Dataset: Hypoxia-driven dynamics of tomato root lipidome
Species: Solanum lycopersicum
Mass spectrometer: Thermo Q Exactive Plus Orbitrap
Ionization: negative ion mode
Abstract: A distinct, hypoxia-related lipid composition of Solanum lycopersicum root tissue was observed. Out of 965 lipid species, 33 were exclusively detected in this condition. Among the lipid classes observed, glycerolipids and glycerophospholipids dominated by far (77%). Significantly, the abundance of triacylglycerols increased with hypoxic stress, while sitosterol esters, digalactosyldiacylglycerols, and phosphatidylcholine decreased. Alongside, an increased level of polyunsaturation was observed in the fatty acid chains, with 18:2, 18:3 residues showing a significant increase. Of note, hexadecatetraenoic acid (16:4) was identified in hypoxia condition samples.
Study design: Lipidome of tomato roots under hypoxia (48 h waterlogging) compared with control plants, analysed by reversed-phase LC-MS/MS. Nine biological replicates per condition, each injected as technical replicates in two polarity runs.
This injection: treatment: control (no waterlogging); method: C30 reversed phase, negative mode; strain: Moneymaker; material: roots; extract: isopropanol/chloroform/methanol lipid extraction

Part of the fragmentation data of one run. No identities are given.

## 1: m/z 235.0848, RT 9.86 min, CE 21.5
DOMINANT, over 70%: m/z 90.932, 145.016
MAJOR, 30 to 70%: m/z 128.984, 146.958, 199.851
MINOR, 10 to 30%: m/z 211.847

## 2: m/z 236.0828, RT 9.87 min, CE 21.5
DOMINANT, over 70%: m/z 178.040
MAJOR, 30 to 70%: m/z 176.024
MINOR, 10 to 30%: m/z 87.924, 91.930, 103.919, 174.009, 236.083
TRACE, up to 10%: m/z 145.929, 165.060, 190.929

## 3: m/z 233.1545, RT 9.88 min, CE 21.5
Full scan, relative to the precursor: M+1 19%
DOMINANT, over 70%: m/z 233.154
TRACE, up to 10%: m/z 94.096, 106.873, 188.942, 196.884

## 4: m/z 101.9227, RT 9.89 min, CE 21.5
DOMINANT, over 70%: m/z 99.924
MAJOR, 30 to 70%: m/z 101.923
TRACE, up to 10%: m/z 57.033

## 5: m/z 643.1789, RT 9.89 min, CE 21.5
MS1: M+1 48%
DOMINANT, over 70%: m/z 158.974
MAJOR, 30 to 70%: m/z 115.919
MINOR, 10 to 30%: m/z 100.932
TRACE, up to 10%: m/z 352.754, 362.658, 618.978

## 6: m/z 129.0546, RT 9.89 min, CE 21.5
DOMINANT, over 70%: m/z 99.924
MAJOR, 30 to 70%: m/z 85.028, 129.055

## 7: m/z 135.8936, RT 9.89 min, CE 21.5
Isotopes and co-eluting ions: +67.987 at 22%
DOMINANT, over 70%: m/z 135.894
TRACE, up to 10%: m/z 62.032, 93.033, 104.050

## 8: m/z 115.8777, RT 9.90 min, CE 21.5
DOMINANT, over 70%: m/z 99.924
MINOR, 10 to 30%: m/z 70.235

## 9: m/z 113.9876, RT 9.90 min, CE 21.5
DOMINANT, over 70%: m/z 68.994, 69.998
MAJOR, 30 to 70%: m/z 97.930
MINOR, 10 to 30%: m/z 113.988
TRACE, up to 10%: m/z 59.049

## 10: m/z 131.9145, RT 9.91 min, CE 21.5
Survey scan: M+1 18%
DOMINANT, over 70%: m/z 115.919
TRACE, up to 10%: m/z 99.924, 100.932, 116.927

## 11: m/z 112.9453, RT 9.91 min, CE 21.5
DOMINANT, over 70%: m/z 68.994
TRACE, up to 10%: m/z 59.049

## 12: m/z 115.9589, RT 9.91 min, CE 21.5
DOMINANT, over 70%: m/z 99.924
MINOR, 10 to 30%: m/z 70.143
TRACE, up to 10%: m/z 115.960

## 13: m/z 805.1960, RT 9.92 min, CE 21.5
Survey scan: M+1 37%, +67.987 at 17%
DOMINANT, over 70%: m/z 165.040
MAJOR, 30 to 70%: m/z 223.028, 239.060
MINOR, 10 to 30%: m/z 71.039, 91.021, 166.041, 167.037, 224.029, 240.061, 241.057

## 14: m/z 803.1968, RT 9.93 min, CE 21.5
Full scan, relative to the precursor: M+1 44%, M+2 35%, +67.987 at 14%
DOMINANT, over 70%: m/z 165.040
MAJOR, 30 to 70%: m/z 91.021, 223.028, 239.060
MINOR, 10 to 30%: m/z 70.091
TRACE, up to 10%: m/z 149.008, 223.049, 297.050, 481.245, 719.878

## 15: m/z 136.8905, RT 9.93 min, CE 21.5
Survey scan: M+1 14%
DOMINANT, over 70%: m/z 136.891
MINOR, 10 to 30%: m/z 93.033
TRACE, up to 10%: m/z 96.082, 118.852, 126.949

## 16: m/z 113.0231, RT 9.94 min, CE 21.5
DOMINANT, over 70%: m/z 68.994
TRACE, up to 10%: m/z 59.049

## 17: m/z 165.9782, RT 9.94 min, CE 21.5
DOMINANT, over 70%: m/z 165.978
TRACE, up to 10%: m/z 58.990, 134.005

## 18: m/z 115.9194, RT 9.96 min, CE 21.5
DOMINANT, over 70%: m/z 115.919
MINOR, 10 to 30%: m/z 99.924

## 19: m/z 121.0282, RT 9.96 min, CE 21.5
DOMINANT, over 70%: m/z 121.028
TRACE, up to 10%: m/z 94.028, 106.944

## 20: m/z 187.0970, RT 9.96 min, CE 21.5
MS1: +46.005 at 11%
DOMINANT, over 70%: m/z 187.097
MAJOR, 30 to 70%: m/z 125.096
MINOR, 10 to 30%: m/z 158.892, 159.893
TRACE, up to 10%: m/z 113.925, 115.920, 116.927, 142.897, 142.942, 143.898

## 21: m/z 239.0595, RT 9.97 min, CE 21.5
DOMINANT, over 70%: m/z 223.028
MAJOR, 30 to 70%: m/z 195.139
TRACE, up to 10%: m/z 96.054, 128.994, 165.796

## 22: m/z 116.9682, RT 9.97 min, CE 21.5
DOMINANT, over 70%: m/z 99.924
MINOR, 10 to 30%: m/z 100.924

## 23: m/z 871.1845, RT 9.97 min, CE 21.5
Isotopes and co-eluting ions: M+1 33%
DOMINANT, over 70%: m/z 112.984
MINOR, 10 to 30%: m/z 68.994
TRACE, up to 10%: m/z 80.087, 110.122, 243.197

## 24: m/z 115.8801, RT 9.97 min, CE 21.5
DOMINANT, over 70%: m/z 99.924

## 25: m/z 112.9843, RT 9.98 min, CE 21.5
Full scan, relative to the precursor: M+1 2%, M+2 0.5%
DOMINANT, over 70%: m/z 68.994
TRACE, up to 10%: m/z 59.049, 70.279, 112.984

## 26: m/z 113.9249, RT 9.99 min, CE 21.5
DOMINANT, over 70%: m/z 113.925
MINOR, 10 to 30%: m/z 68.994, 69.998, 97.930
TRACE, up to 10%: m/z 57.033, 59.049, 70.930, 70.934

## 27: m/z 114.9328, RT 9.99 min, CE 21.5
DOMINANT, over 70%: m/z 99.924, 114.933
MINOR, 10 to 30%: m/z 68.994, 97.930

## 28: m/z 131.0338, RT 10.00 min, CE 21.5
DOMINANT, over 70%: m/z 113.925
MINOR, 10 to 30%: m/z 87.044, 99.924
TRACE, up to 10%: m/z 69.033, 85.064, 86.923, 98.938, 112.841, 113.023, 131.034

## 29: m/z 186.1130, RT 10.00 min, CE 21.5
DOMINANT, over 70%: m/z 186.113
MAJOR, 30 to 70%: m/z 125.096
MINOR, 10 to 30%: m/z 71.041, 158.892
TRACE, up to 10%: m/z 71.045, 71.048, 97.914, 99.924, 142.897

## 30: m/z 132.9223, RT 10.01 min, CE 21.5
DOMINANT, over 70%: m/z 115.919
MINOR, 10 to 30%: m/z 132.922
TRACE, up to 10%: m/z 100.932, 116.919

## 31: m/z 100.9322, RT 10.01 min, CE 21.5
DOMINANT, over 70%: m/z 100.932
TRACE, up to 10%: m/z 83.929

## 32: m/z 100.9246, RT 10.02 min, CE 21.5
DOMINANT, over 70%: m/z 100.932
MINOR, 10 to 30%: m/z 99.924, 100.925
TRACE, up to 10%: m/z 100.897, 100.963

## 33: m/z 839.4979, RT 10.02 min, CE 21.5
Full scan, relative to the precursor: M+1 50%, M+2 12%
DOMINANT, over 70%: m/z 839.499
TRACE, up to 10%: m/z 67.896, 161.058, 279.233, 293.210, 779.510

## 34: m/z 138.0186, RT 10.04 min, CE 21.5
DOMINANT, over 70%: m/z 138.018
TRACE, up to 10%: m/z 94.036, 108.020, 111.008

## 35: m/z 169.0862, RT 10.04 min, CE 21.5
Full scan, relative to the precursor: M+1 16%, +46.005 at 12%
DOMINANT, over 70%: m/z 125.096
MAJOR, 30 to 70%: m/z 169.086
TRACE, up to 10%: m/z 71.048, 72.049, 88.907, 97.065, 125.059

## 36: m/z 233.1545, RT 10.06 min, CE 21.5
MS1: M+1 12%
DOMINANT, over 70%: m/z 233.154
TRACE, up to 10%: m/z 92.871, 188.942

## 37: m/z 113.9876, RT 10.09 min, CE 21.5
DOMINANT, over 70%: m/z 68.994, 69.998
MINOR, 10 to 30%: m/z 97.930, 113.988
TRACE, up to 10%: m/z 70.028

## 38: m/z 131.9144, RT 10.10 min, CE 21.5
DOMINANT, over 70%: m/z 115.919
TRACE, up to 10%: m/z 99.924, 100.926, 100.932

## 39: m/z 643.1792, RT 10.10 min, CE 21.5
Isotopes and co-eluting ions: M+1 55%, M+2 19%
DOMINANT, over 70%: m/z 158.974
MAJOR, 30 to 70%: m/z 115.919
MINOR, 10 to 30%: m/z 100.932
TRACE, up to 10%: m/z 102.944, 220.910, 359.445, 533.897, 630.368

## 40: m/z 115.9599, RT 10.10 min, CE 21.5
DOMINANT, over 70%: m/z 99.924
TRACE, up to 10%: m/z 115.960

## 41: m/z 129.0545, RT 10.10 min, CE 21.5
DOMINANT, over 70%: m/z 70.017
MAJOR, 30 to 70%: m/z 85.028, 99.925
MINOR, 10 to 30%: m/z 84.937, 84.984, 99.041, 129.054

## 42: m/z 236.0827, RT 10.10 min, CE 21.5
DOMINANT, over 70%: m/z 176.024, 178.040
MAJOR, 30 to 70%: m/z 103.919
MINOR, 10 to 30%: m/z 87.924, 91.930, 107.925, 145.930, 174.009, 190.929, 236.082

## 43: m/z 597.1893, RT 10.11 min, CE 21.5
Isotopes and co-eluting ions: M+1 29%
DOMINANT, over 70%: m/z 158.974
MAJOR, 30 to 70%: m/z 115.919
MINOR, 10 to 30%: m/z 100.932, 112.984
TRACE, up to 10%: m/z 70.903, 227.136

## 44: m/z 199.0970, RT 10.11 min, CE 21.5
DOMINANT, over 70%: m/z 155.107, 199.097
MAJOR, 30 to 70%: m/z 110.942, 156.894
MINOR, 10 to 30%: m/z 96.925, 137.095, 152.915, 166.891, 170.211

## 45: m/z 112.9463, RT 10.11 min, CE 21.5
DOMINANT, over 70%: m/z 68.994

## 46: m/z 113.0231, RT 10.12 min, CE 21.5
DOMINANT, over 70%: m/z 68.994
TRACE, up to 10%: m/z 59.049, 70.020

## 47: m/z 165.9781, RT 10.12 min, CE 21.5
DOMINANT, over 70%: m/z 165.978
TRACE, up to 10%: m/z 90.984, 116.927

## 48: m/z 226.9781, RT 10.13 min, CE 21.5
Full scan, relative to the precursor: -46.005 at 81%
DOMINANT, over 70%: m/z 112.984
TRACE, up to 10%: m/z 170.966, 181.083

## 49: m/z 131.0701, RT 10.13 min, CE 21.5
DOMINANT, over 70%: m/z 113.925
MAJOR, 30 to 70%: m/z 87.044, 99.924
MINOR, 10 to 30%: m/z 70.023, 70.028, 85.064, 131.070
TRACE, up to 10%: m/z 76.952, 113.023

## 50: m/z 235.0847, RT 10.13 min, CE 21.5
DOMINANT, over 70%: m/z 145.016
MAJOR, 30 to 70%: m/z 90.932, 146.959
MINOR, 10 to 30%: m/z 103.919, 106.927, 120.045, 122.077, 128.985, 173.011, 229.782

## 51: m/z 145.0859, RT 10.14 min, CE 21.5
DOMINANT, over 70%: m/z 115.919
MAJOR, 30 to 70%: m/z 100.932
MINOR, 10 to 30%: m/z 116.920
TRACE, up to 10%: m/z 71.040, 83.049, 99.924, 101.059, 101.932, 116.927, 145.086

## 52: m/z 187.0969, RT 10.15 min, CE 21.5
DOMINANT, over 70%: m/z 187.097
MAJOR, 30 to 70%: m/z 125.096
MINOR, 10 to 30%: m/z 142.897, 158.892, 159.893
TRACE, up to 10%: m/z 99.924, 113.925, 115.920, 121.985, 143.898

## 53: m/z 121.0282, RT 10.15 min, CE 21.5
DOMINANT, over 70%: m/z 121.028
MINOR, 10 to 30%: m/z 70.124
TRACE, up to 10%: m/z 75.043, 91.850, 97.268

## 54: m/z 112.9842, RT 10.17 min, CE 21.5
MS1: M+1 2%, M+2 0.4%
DOMINANT, over 70%: m/z 68.994
TRACE, up to 10%: m/z 59.049, 112.984

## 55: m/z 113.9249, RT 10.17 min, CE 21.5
DOMINANT, over 70%: m/z 113.925
MAJOR, 30 to 70%: m/z 68.994, 69.998
MINOR, 10 to 30%: m/z 97.930
TRACE, up to 10%: m/z 70.932

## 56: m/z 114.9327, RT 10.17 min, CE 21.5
DOMINANT, over 70%: m/z 99.924, 114.933
MINOR, 10 to 30%: m/z 68.994, 97.930
TRACE, up to 10%: m/z 65.995, 71.012

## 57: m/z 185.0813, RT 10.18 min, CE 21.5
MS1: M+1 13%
DOMINANT, over 70%: m/z 140.899, 141.091, 156.894, 185.081
MAJOR, 30 to 70%: m/z 125.096
MINOR, 10 to 30%: m/z 99.925, 123.080

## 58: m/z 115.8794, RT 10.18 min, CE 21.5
DOMINANT, over 70%: m/z 99.924
TRACE, up to 10%: m/z 115.878

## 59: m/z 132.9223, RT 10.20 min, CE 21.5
DOMINANT, over 70%: m/z 115.919
MINOR, 10 to 30%: m/z 132.922
TRACE, up to 10%: m/z 71.034, 100.932, 116.920

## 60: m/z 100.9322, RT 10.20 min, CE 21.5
DOMINANT, over 70%: m/z 100.932
TRACE, up to 10%: m/z 57.033, 83.929

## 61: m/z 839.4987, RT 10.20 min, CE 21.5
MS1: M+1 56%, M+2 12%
DOMINANT, over 70%: m/z 839.500
TRACE, up to 10%: m/z 61.987, 71.038, 225.006, 362.674, 424.345, 476.675, 575.858, 821.430

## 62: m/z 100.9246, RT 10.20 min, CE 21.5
DOMINANT, over 70%: m/z 100.925
TRACE, up to 10%: m/z 69.912, 69.916

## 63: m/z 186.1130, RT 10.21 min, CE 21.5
DOMINANT, over 70%: m/z 186.113
MAJOR, 30 to 70%: m/z 125.096
MINOR, 10 to 30%: m/z 142.897, 158.892

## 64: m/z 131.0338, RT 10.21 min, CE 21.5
DOMINANT, over 70%: m/z 113.925
MAJOR, 30 to 70%: m/z 87.044
MINOR, 10 to 30%: m/z 85.064, 99.925, 131.034
TRACE, up to 10%: m/z 91.995, 98.938

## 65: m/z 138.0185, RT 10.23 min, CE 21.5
DOMINANT, over 70%: m/z 138.018
MINOR, 10 to 30%: m/z 108.020
TRACE, up to 10%: m/z 53.072, 56.022, 57.035, 122.112

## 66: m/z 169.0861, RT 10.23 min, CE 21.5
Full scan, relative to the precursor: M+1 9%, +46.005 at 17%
DOMINANT, over 70%: m/z 125.096
MAJOR, 30 to 70%: m/z 169.086
TRACE, up to 10%: m/z 71.049, 97.064, 97.883, 125.059

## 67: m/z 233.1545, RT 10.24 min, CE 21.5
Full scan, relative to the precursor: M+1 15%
DOMINANT, over 70%: m/z 233.154
TRACE, up to 10%: m/z 77.056, 85.878, 159.064, 188.943, 199.109

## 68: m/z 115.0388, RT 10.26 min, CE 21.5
DOMINANT, over 70%: m/z 99.924
MINOR, 10 to 30%: m/z 68.994
TRACE, up to 10%: m/z 57.905, 57.938, 71.039, 71.044, 71.048, 97.930

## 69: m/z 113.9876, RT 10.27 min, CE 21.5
DOMINANT, over 70%: m/z 68.994, 69.998
MINOR, 10 to 30%: m/z 97.930, 113.988
TRACE, up to 10%: m/z 59.049, 77.090, 99.057

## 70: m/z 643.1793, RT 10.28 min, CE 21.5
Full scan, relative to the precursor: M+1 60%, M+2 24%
DOMINANT, over 70%: m/z 158.974
MAJOR, 30 to 70%: m/z 115.919
MINOR, 10 to 30%: m/z 100.932
TRACE, up to 10%: m/z 69.018, 336.365

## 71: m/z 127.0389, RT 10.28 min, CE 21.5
DOMINANT, over 70%: m/z 83.049, 127.039
MAJOR, 30 to 70%: m/z 71.012, 73.951

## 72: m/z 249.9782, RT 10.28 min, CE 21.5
DOMINANT, over 70%: m/z 219.251
MAJOR, 30 to 70%: m/z 56.899, 72.084, 72.997, 103.919, 217.111

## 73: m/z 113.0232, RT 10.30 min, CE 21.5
DOMINANT, over 70%: m/z 68.994
TRACE, up to 10%: m/z 59.049

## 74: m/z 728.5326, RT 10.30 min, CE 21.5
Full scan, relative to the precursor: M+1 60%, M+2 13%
DOMINANT, over 70%: m/z 728.533
TRACE, up to 10%: m/z 80.946, 80.950, 113.023, 270.794, 293.214, 489.335

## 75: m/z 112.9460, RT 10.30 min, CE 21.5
DOMINANT, over 70%: m/z 68.994
TRACE, up to 10%: m/z 59.049

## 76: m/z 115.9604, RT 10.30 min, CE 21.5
DOMINANT, over 70%: m/z 99.924
TRACE, up to 10%: m/z 115.962

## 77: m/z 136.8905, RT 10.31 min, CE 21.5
DOMINANT, over 70%: m/z 136.891
MINOR, 10 to 30%: m/z 70.624, 93.033
TRACE, up to 10%: m/z 62.569, 64.354, 70.620, 72.152, 74.131, 115.386

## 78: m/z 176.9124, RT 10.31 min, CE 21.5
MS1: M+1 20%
DOMINANT, over 70%: m/z 70.018
MAJOR, 30 to 70%: m/z 115.919
MINOR, 10 to 30%: m/z 79.066, 100.932, 133.028
TRACE, up to 10%: m/z 85.081, 120.101

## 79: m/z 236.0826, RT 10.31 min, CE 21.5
DOMINANT, over 70%: m/z 176.025, 178.040
MAJOR, 30 to 70%: m/z 103.919, 174.009
MINOR, 10 to 30%: m/z 71.040, 71.045, 71.048, 91.930, 146.938, 236.084

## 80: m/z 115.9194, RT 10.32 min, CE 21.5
DOMINANT, over 70%: m/z 115.919
MINOR, 10 to 30%: m/z 99.924

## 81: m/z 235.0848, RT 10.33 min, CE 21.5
DOMINANT, over 70%: m/z 70.019
MAJOR, 30 to 70%: m/z 90.932, 145.016
MINOR, 10 to 30%: m/z 54.009, 103.919, 146.959, 178.039
TRACE, up to 10%: m/z 73.929, 75.009

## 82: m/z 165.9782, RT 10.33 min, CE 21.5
DOMINANT, over 70%: m/z 165.978
TRACE, up to 10%: m/z 96.011, 107.957, 111.081, 161.988

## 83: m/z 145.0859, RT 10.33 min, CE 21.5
DOMINANT, over 70%: m/z 115.919
MAJOR, 30 to 70%: m/z 100.932
TRACE, up to 10%: m/z 83.049, 99.080, 99.924, 101.059, 101.933, 116.919, 116.927, 132.922

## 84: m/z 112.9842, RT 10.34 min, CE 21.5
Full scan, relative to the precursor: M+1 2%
DOMINANT, over 70%: m/z 68.994
TRACE, up to 10%: m/z 59.049, 70.282, 112.984

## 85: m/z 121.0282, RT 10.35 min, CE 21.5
DOMINANT, over 70%: m/z 121.028
MINOR, 10 to 30%: m/z 70.490
TRACE, up to 10%: m/z 55.873, 60.835, 94.028

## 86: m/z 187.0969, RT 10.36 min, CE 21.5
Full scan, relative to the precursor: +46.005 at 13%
DOMINANT, over 70%: m/z 187.097
MAJOR, 30 to 70%: m/z 125.096
MINOR, 10 to 30%: m/z 142.897, 143.898, 158.892, 159.893
TRACE, up to 10%: m/z 115.919, 116.928, 126.099, 169.086

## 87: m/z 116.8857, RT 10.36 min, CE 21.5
DOMINANT, over 70%: m/z 99.924
MINOR, 10 to 30%: m/z 100.924
TRACE, up to 10%: m/z 116.886

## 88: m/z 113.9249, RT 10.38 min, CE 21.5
DOMINANT, over 70%: m/z 113.925
MINOR, 10 to 30%: m/z 68.898, 68.994, 69.998, 97.930
TRACE, up to 10%: m/z 57.033, 70.028

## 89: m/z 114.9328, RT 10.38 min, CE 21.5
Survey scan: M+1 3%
DOMINANT, over 70%: m/z 99.924, 114.933
MINOR, 10 to 30%: m/z 68.994, 97.930
TRACE, up to 10%: m/z 71.049, 75.041, 86.991

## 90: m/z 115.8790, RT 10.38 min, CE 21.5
DOMINANT, over 70%: m/z 99.924
TRACE, up to 10%: m/z 115.880

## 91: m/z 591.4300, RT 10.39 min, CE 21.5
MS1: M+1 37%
DOMINANT, over 70%: m/z 257.212
MAJOR, 30 to 70%: m/z 591.430
MINOR, 10 to 30%: m/z 333.210
TRACE, up to 10%: m/z 75.894, 92.884

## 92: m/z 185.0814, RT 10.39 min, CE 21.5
DOMINANT, over 70%: m/z 156.894
MAJOR, 30 to 70%: m/z 140.899, 141.091, 185.081
MINOR, 10 to 30%: m/z 71.039, 71.044, 71.047
TRACE, up to 10%: m/z 99.924, 123.081, 125.096

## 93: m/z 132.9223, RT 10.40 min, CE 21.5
DOMINANT, over 70%: m/z 115.919
MINOR, 10 to 30%: m/z 132.922
TRACE, up to 10%: m/z 71.036, 100.932, 116.920

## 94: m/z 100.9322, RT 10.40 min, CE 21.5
DOMINANT, over 70%: m/z 100.932
MINOR, 10 to 30%: m/z 99.924, 100.925
TRACE, up to 10%: m/z 100.898, 100.965

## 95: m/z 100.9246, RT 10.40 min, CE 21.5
DOMINANT, over 70%: m/z 100.932
MAJOR, 30 to 70%: m/z 99.924
MINOR, 10 to 30%: m/z 100.925
TRACE, up to 10%: m/z 100.902, 100.966

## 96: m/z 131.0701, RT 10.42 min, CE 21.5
DOMINANT, over 70%: m/z 113.925
MAJOR, 30 to 70%: m/z 99.924
MINOR, 10 to 30%: m/z 87.044, 131.070
TRACE, up to 10%: m/z 85.064, 98.938, 107.118, 113.023

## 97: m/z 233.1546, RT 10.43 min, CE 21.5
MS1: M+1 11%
DOMINANT, over 70%: m/z 233.154
TRACE, up to 10%: m/z 83.048, 87.038, 129.932, 159.067, 171.061, 173.168, 188.942

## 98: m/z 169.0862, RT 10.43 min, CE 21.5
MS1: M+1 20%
DOMINANT, over 70%: m/z 125.096
MAJOR, 30 to 70%: m/z 169.086
TRACE, up to 10%: m/z 71.049, 83.049, 97.065, 126.099

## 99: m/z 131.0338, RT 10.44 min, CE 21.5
DOMINANT, over 70%: m/z 113.925
MAJOR, 30 to 70%: m/z 99.924
MINOR, 10 to 30%: m/z 87.044
TRACE, up to 10%: m/z 85.064, 87.969, 98.938, 110.033, 131.034

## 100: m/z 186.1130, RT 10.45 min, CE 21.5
DOMINANT, over 70%: m/z 186.113
MAJOR, 30 to 70%: m/z 125.096, 158.892
MINOR, 10 to 30%: m/z 71.040, 142.897
TRACE, up to 10%: m/z 71.044, 92.942, 119.046, 134.097

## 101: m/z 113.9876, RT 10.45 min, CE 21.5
DOMINANT, over 70%: m/z 68.994, 69.998
MAJOR, 30 to 70%: m/z 97.930
MINOR, 10 to 30%: m/z 113.988
TRACE, up to 10%: m/z 58.046, 85.902, 93.926

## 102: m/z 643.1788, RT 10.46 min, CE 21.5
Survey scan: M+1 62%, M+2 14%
DOMINANT, over 70%: m/z 158.975
MAJOR, 30 to 70%: m/z 115.919
MINOR, 10 to 30%: m/z 100.932
TRACE, up to 10%: m/z 71.917, 128.941, 190.103, 208.126, 379.796

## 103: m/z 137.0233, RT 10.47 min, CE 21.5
DOMINANT, over 70%: m/z 93.033, 137.023
MINOR, 10 to 30%: m/z 99.924
TRACE, up to 10%: m/z 105.098, 131.916

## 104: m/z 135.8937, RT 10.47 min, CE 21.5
DOMINANT, over 70%: m/z 135.894
TRACE, up to 10%: m/z 51.984, 61.931, 71.028, 93.033

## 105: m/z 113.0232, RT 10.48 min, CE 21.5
DOMINANT, over 70%: m/z 68.994

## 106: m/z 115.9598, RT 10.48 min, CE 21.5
DOMINANT, over 70%: m/z 99.924
TRACE, up to 10%: m/z 115.956

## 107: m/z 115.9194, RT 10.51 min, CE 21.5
DOMINANT, over 70%: m/z 115.919
MINOR, 10 to 30%: m/z 99.924

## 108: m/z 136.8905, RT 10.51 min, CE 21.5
DOMINANT, over 70%: m/z 136.891
MINOR, 10 to 30%: m/z 70.018, 93.033
TRACE, up to 10%: m/z 60.018, 69.931, 108.020, 109.089

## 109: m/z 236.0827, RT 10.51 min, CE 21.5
DOMINANT, over 70%: m/z 176.024, 178.040
MAJOR, 30 to 70%: m/z 103.919
MINOR, 10 to 30%: m/z 91.930, 107.925, 145.930, 146.937, 174.009, 190.927, 236.083

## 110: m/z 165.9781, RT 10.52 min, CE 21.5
DOMINANT, over 70%: m/z 165.978
MINOR, 10 to 30%: m/z 71.014
TRACE, up to 10%: m/z 64.894

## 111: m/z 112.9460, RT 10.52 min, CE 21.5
DOMINANT, over 70%: m/z 68.994
TRACE, up to 10%: m/z 59.049

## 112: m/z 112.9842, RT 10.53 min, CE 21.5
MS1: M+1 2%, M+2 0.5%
DOMINANT, over 70%: m/z 68.994
TRACE, up to 10%: m/z 70.280, 112.984

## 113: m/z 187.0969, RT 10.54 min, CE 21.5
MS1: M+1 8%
DOMINANT, over 70%: m/z 187.097
MAJOR, 30 to 70%: m/z 125.096
MINOR, 10 to 30%: m/z 158.892, 159.893
TRACE, up to 10%: m/z 142.897, 143.898, 169.086

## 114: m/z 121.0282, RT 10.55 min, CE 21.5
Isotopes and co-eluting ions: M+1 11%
DOMINANT, over 70%: m/z 121.028
TRACE, up to 10%: m/z 89.078, 93.923, 94.028

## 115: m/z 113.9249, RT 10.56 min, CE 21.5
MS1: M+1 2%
DOMINANT, over 70%: m/z 113.925
MINOR, 10 to 30%: m/z 68.994, 69.998, 97.930
TRACE, up to 10%: m/z 51.898, 57.059, 59.049, 66.073, 70.932

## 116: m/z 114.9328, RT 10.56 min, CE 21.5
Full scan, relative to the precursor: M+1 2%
DOMINANT, over 70%: m/z 99.924, 114.933
MINOR, 10 to 30%: m/z 68.994, 97.930
TRACE, up to 10%: m/z 71.049, 94.868

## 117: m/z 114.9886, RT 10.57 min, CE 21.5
DOMINANT, over 70%: m/z 99.924
MINOR, 10 to 30%: m/z 68.994, 97.930
TRACE, up to 10%: m/z 70.896, 71.049

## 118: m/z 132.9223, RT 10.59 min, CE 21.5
DOMINANT, over 70%: m/z 115.919
MINOR, 10 to 30%: m/z 132.922
TRACE, up to 10%: m/z 71.035, 100.932, 116.920
